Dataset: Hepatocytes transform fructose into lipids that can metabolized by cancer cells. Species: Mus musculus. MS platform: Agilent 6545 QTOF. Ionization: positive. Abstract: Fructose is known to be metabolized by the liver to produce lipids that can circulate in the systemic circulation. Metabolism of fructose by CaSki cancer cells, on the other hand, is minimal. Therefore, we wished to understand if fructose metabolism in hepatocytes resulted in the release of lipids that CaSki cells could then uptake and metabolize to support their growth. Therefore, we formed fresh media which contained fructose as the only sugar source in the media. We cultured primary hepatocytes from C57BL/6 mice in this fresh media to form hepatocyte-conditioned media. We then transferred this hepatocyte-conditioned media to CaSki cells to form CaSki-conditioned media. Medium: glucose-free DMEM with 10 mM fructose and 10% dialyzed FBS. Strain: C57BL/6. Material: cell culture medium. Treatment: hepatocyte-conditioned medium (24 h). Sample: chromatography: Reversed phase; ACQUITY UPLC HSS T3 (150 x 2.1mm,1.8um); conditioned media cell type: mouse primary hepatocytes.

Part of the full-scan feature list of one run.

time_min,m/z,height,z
1.05,748.8,1.3e3,-
1.17,748.8,1.2e3,-
1.27,485.4,2.8e3,1
1.27,384.8,2.6e3,1
1.27,385.3,1.4e3,-
1.30,1149.3,2.3e3,1
1.30,1171.3,1.4e3,1
1.30,995.3,1.2e3,1
1.30,361.3,1.1e3,-
1.30,990.4,2.5e3,1
1.30,973.3,2.2e3,1
1.31,202.2,2.8e3,-
1.31,184.1,2.1e3,-
1.31,192.1,1.1e3,-
1.32,258.1,3.5e4,1
1.32,159.1,3.2e3,1
1.32,166.1,1.6e3,-
1.32,166.1,9.1e2,-
1.33,192.2,4.4e3,1
1.33,176.1,3.3e3,-
1.33,175.1,1.5e3,-
1.33,171.1,9.6e2,-
1.33,208.1,9.3e2,-
1.33,402.1,9.0e2,-
1.33,370.2,7.3e2,-
1.34,175.1,4.4e3,-
1.34,165.1,2.4e3,-
1.34,154.1,2.2e3,-
1.34,315.1,1.9e3,-
1.34,242.9,1.5e3,-
1.34,182.1,1.1e3,-
1.34,179.1,1.0e3,-
1.34,264.9,9.2e2,-
1.34,153.1,8.3e2,-
1.34,181.1,7.5e2,-
1.34,169.1,1.6e3,-
1.34,153.1,1.2e3,-
1.34,167.2,9.4e2,-
1.34,209.1,7.0e2,-
1.35,202.2,7.3e3,1
